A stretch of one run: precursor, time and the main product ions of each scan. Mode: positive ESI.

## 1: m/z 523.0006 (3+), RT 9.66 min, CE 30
[133.086 100] [177.112 45] [221.139 27] [199.125 15] [243.152 15] [229.652 12] [124.081 12] [251.665 9] [511.651 9] [155.099 8] [273.678 8] [131.070 8] [146.094 8] [511.985 8] [517.327 8] [265.164 7] [496.976 7] [117.091 6] [517.662 6] [134.089 6] [207.639 6] [221.640 5] [283.175 5] [497.306 5] [270.840 5] [175.097 4] [679.414 4] [502.650 4]

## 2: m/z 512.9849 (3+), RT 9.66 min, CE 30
[133.086 100] [177.112 43] [221.139 23] [199.125 14] [495.632 14] [131.070 14] [175.097 12] [495.966 11] [501.639 11] [147.065 11] [124.081 10] [243.152 10] [155.099 9] [283.175 8] [229.652 8] [129.054 8] [251.665 8] [134.089 8] [117.091 7] [273.679 7] [501.306 7] [207.639 7] [191.091 6] [109.057 6] [265.164 5] [258.655 5] [300.191 5] [178.116 5]

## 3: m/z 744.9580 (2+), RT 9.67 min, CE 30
[133.086 100] [177.112 45] [221.139 22] [243.152 11] [229.652 11] [117.091 9] [103.039 9] [131.070 8] [199.126 8] [251.664 7] [207.639 7] [175.096 7] [283.175 6] [265.165 5] [1180.726 5] [273.679 5] [744.963 5] [155.099 5] [124.081 5] [960.592 4] [353.217 4] [1136.693 4] [1092.660 4] [1004.613 4] [1224.742 4] [134.089 4] [113.060 4] [1048.643 3]

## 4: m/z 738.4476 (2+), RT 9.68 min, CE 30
[133.086 100] [103.039 79] [738.449 72] [729.935 33] [177.112 33] [730.437 21] [131.070 14] [221.139 12] [102.068 10] [147.065 8] [117.091 8] [251.665 7] [229.652 7] [175.097 7] [199.125 6] [273.678 6] [191.091 6] [124.081 6] [730.940 6] [113.060 5] [235.118 5] [721.420 5] [243.152 5] [207.639 5] [280.668 5] [155.099 5] [283.175 5] [134.089 4]

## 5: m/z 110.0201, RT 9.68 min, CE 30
[67.909 100] [97.422 44] [67.905 41] [72.169 18] [68.817 15] [51.737 14] [55.520 13] [59.098 12]

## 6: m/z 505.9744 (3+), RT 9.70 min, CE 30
[133.086 100] [177.112 60] [199.125 26] [221.139 22] [155.099 21] [124.081 17] [146.094 11] [131.070 8] [164.105 8] [283.176 7] [117.091 6] [175.097 6] [243.152 5] [168.107 5] [199.627 4] [134.090 4] [177.614 4] [265.165 4] [239.149 4] [327.202 4]

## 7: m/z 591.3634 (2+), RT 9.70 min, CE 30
[343.165 100] [89.062 42] [133.088 38] [177.112 15] [89.056 12] [344.169 11] [87.046 10] [568.854 10] [221.139 9] [582.851 7] [466.234 7] [467.242 5] [205.107 5] [251.665 4] [102.070 4] [229.653 4] [199.125 4] [117.057 3] [583.354 3] [131.073 3] [560.341 3] [243.152 3]

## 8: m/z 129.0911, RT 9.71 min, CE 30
[67.827 100] [97.424 94] [67.832 84] [97.430 37] [99.326 21] [104.248 21] [73.919 17]

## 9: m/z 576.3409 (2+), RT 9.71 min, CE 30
[89.060 100] [576.342 77] [103.039 76] [133.086 63] [87.044 63] [558.823 23] [177.112 22] [147.065 17] [131.070 16] [205.108 12] [117.055 12] [191.091 11] [243.649 11] [265.662 10] [117.091 10] [559.321 9] [175.097 9] [97.425 9] [221.138 8] [102.068 7] [129.055 7] [287.675 7] [103.075 7] [243.151 7] [567.829 6] [90.063 6] [113.060 6] [553.831 5]

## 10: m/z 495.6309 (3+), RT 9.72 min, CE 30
[133.086 100] [177.112 52] [103.039 33] [221.139 29] [129.055 26] [131.070 25] [199.125 20] [109.057 20] [175.097 19] [153.084 14] [124.081 14] [155.099 13] [146.094 11] [197.110 10] [243.152 10] [219.123 7] [283.175 7] [265.165 6] [117.091 6] [164.105 5] [235.118 4] [103.075 4] [113.060 4] [191.092 4] [327.202 4] [134.089 3] [225.470 3] [147.065 3]

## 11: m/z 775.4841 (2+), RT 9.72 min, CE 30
[133.086 100] [775.486 73] [177.112 38] [766.973 37] [767.473 27] [221.139 14] [251.665 11] [273.678 11] [229.652 10] [117.091 10] [131.070 8] [767.978 6] [207.639 6] [124.081 6] [199.126 6] [243.152 6] [175.097 5] [113.060 5] [295.691 5] [134.089 5] [265.165 5] [283.175 4] [155.099 4] [1268.778 4] [1180.738 4] [758.457 4] [1224.754 4] [1136.707 4]

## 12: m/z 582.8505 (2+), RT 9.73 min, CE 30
[89.060 100] [133.086 59] [177.112 25] [87.044 22] [221.139 13] [205.108 9] [117.055 7] [117.091 6] [102.068 6] [243.151 5] [229.652 5] [199.126 5] [131.070 5] [243.650 4] [249.134 3] [175.097 3] [207.638 3]

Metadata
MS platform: Thermo Scientific Q Exactive Plus
